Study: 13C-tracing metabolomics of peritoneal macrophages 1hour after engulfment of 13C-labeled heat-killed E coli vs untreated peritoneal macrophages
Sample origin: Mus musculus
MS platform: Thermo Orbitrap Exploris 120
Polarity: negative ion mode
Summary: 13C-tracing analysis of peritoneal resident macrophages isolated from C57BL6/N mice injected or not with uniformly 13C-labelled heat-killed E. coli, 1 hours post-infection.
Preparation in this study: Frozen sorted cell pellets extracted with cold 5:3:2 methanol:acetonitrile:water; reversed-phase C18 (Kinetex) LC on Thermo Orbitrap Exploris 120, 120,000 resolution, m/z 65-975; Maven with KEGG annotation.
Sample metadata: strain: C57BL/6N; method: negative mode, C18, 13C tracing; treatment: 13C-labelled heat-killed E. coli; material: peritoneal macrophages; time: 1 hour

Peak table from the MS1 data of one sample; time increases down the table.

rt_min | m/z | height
3.65 | 257.067 | 9.9e4
3.65 | 383.190 | 9.4e5
3.65 | 419.152 | 7.1e5
3.65 | 138.890 | 2.1e5
3.65 | 307.096 | 1.4e5
3.66 | 523.349 | 9.3e5
3.66 | 70.816 | 4.5e5
3.66 | 68.174 | 3.8e5
3.66 | 590.472 | 2.8e5
3.66 | 691.537 | 2.4e5
3.66 | 381.249 | 2.1e5
3.66 | 401.141 | 1.9e5
3.66 | 100.926 | 1.7e5
3.66 | 515.282 | 1.3e5
3.66 | 95.952 | 1.2e5
3.66 | 704.613 | 1.2e5
3.66 | 71.067 | 1.0e5
3.66 | 132.900 | 1.0e6
3.66 | 329.270 | 8.3e5
3.66 | 589.518 | 4.0e5
3.66 | 72.993 | 3.8e5
3.66 | 429.214 | 3.5e5
3.66 | 122.976 | 2.9e5
3.66 | 276.054 | 2.6e5
3.66 | 341.223 | 2.5e5
3.66 | 820.777 | 2.3e5
3.66 | 128.010 | 2.3e5
3.66 | 570.331 | 2.1e5
3.66 | 817.624 | 1.8e5
3.66 | 123.902 | 1.7e5
3.66 | 345.282 | 1.5e5
3.66 | 114.020 | 1.4e5
3.66 | 70.816 | 1.3e5
3.66 | 87.045 | 1.2e5
3.66 | 367.254 | 1.2e5
3.66 | 83.050 | 1.1e5
3.67 | 679.546 | 9.4e5
3.67 | 443.242 | 9.0e5
3.67 | 137.892 | 8.2e5
3.67 | 669.299 | 5.0e5
3.67 | 421.148 | 3.2e5
3.67 | 71.014 | 3.1e5
3.67 | 112.955 | 3.0e5
3.67 | 445.239 | 2.8e5
3.67 | 755.527 | 2.3e5
3.67 | 322.241 | 1.9e5
3.67 | 132.923 | 1.7e5
3.67 | 154.966 | 1.5e5
3.67 | 231.051 | 1.5e5
3.67 | 409.164 | 1.5e5
3.67 | 926.847 | 1.4e5
3.67 | 155.071 | 1.4e5
3.67 | 68.285 | 1.3e5
3.67 | 196.843 | 1.2e5
3.67 | 196.028 | 1.2e5
3.67 | 100.934 | 3.1e5
3.67 | 525.201 | 1.9e5
3.67 | 381.259 | 1.9e5
3.67 | 357.156 | 1.5e5
3.67 | 835.634 | 1.4e5
3.67 | 731.436 | 1.2e5
3.67 | 313.239 | 1.2e5
3.68 | 301.093 | 1.9e5
3.68 | 239.093 | 1.9e5
3.68 | 351.252 | 1.9e5
3.68 | 299.114 | 1.6e5
3.68 | 115.004 | 1.6e5
3.68 | 199.061 | 2.6e5
3.68 | 247.119 | 2.2e5
3.68 | 752.559 | 2.2e5
3.68 | 185.046 | 2.0e5
3.68 | 656.459 | 1.9e5
3.68 | 788.524 | 1.8e5
3.68 | 925.844 | 1.7e5
3.68 | 816.449 | 1.6e5
3.68 | 241.145 | 1.5e5
3.68 | 331.104 | 1.4e5
3.68 | 187.061 | 7.9e5
3.68 | 749.532 | 6.7e5
3.68 | 864.569 | 4.9e5
3.68 | 747.518 | 4.6e5
3.68 | 759.509 | 4.2e5
3.68 | 194.049 | 4.1e5
3.68 | 762.508 | 2.6e5
3.68 | 842.464 | 2.5e5
3.68 | 210.044 | 2.5e5
3.68 | 301.129 | 2.4e5
3.68 | 161.100 | 2.4e5
3.68 | 301.166 | 2.4e5
3.68 | 233.103 | 2.3e5
3.68 | 794.546 | 2.1e5
3.68 | 347.171 | 1.7e5
3.68 | 303.145 | 1.6e5
3.68 | 146.046 | 1.6e5
3.68 | 780.568 | 1.6e5
3.68 | 245.139 | 1.5e5
3.68 | 453.271 | 1.5e5
3.68 | 345.119 | 1.5e5
3.68 | 766.516 | 1.4e5
3.68 | 197.082 | 1.3e5
3.68 | 185.028 | 1.1e5
3.68 | 401.182 | 1.0e5
3.68 | 160.062 | 9.9e4
3.69 | 329.288 | 8.1e5
3.69 | 227.093 | 4.7e5
3.69 | 215.056 | 3.5e5
3.69 | 259.082 | 3.0e5
3.69 | 221.082 | 2.7e5
3.69 | 317.124 | 2.5e5
3.69 | 200.986 | 2.4e5
3.69 | 346.993 | 2.1e5
3.69 | 125.061 | 1.7e5
3.69 | 271.082 | 1.4e5
3.69 | 677.448 | 1.2e5
3.69 | 285.171 | 1.1e5
3.69 | 309.280 | 9.7e5
3.69 | 97.066 | 9.3e5
3.69 | 165.019 | 8.3e5
3.69 | 231.087 | 7.8e5
3.69 | 245.103 | 7.5e5
3.69 | 201.077 | 7.4e5
3.69 | 774.546 | 5.1e5
3.69 | 189.077 | 5.1e5
3.69 | 132.868 | 4.9e5
3.69 | 213.077 | 4.8e5
3.69 | 273.134 | 4.3e5
3.69 | 217.108 | 3.2e5
3.69 | 231.124 | 2.6e5
3.69 | 127.076 | 2.5e5
3.69 | 79.957 | 2.1e5
3.69 | 777.564 | 2.0e5
3.69 | 329.124 | 2.0e5
3.69 | 315.181 | 1.9e5
3.69 | 285.098 | 1.9e5
3.69 | 227.129 | 1.9e5
3.69 | 736.529 | 1.8e5
3.69 | 371.171 | 1.6e5
3.69 | 459.351 | 1.6e5
3.69 | 189.059 | 1.5e5
3.69 | 144.067 | 1.5e5
3.70 | 863.565 | 9.5e5
3.70 | 273.098 | 7.6e5
3.70 | 219.087 | 5.0e5
3.70 | 143.071 | 4.4e5
3.70 | 822.579 | 4.4e5
3.70 | 171.066 | 4.0e5
3.70 | 243.087 | 3.8e5
3.70 | 904.538 | 3.7e5
3.70 | 229.072 | 3.7e5
3.70 | 243.124 | 3.3e5
3.70 | 133.051 | 3.0e5
3.70 | 189.040 | 2.9e5
3.70 | 152.986 | 2.9e5
3.70 | 199.098 | 2.9e5
3.70 | 201.113 | 2.8e5
3.70 | 673.482 | 2.6e5
3.70 | 287.150 | 2.6e5
3.70 | 746.513 | 2.5e5
3.70 | 173.118 | 2.2e5
3.70 | 699.498 | 2.0e5
3.70 | 347.135 | 2.0e5
3.70 | 273.171 | 1.9e5
3.70 | 315.109 | 1.8e5
3.70 | 269.103 | 1.8e5
3.70 | 102.020 | 1.7e5
3.70 | 359.135 | 1.6e5
3.70 | 799.549 | 1.6e5
3.70 | 403.197 | 1.6e5
3.70 | 261.134 | 1.4e5
3.70 | 343.140 | 1.3e5
3.70 | 291.145 | 1.3e5
3.70 | 789.528 | 1.3e5
3.70 | 333.119 | 1.3e5
3.70 | 357.192 | 1.3e5
3.70 | 431.320 | 1.2e5
3.70 | 271.155 | 1.1e5
3.70 | 834.529 | 1.0e6
3.70 | 700.529 | 9.6e5
3.70 | 117.019 | 7.9e5
3.70 | 175.061 | 6.4e5
3.70 | 217.072 | 5.9e5
3.70 | 299.099 | 5.9e5
3.70 | 724.530 | 5.3e5
3.70 | 115.040 | 5.1e5
3.70 | 203.056 | 4.7e5
3.70 | 121.030 | 4.5e5
3.70 | 193.028 | 4.5e5
3.70 | 766.539 | 4.4e5
3.70 | 698.513 | 4.4e5
3.70 | 229.108 | 3.6e5
3.70 | 289.129 | 3.2e5
3.70 | 94.981 | 3.2e5
3.70 | 738.508 | 3.1e5
3.70 | 103.004 | 3.0e5
3.70 | 315.145 | 3.0e5
3.70 | 275.114 | 2.8e5
3.70 | 171.048 | 2.6e5
3.70 | 289.093 | 2.4e5
3.70 | 247.082 | 2.3e5
3.70 | 747.980 | 2.3e5
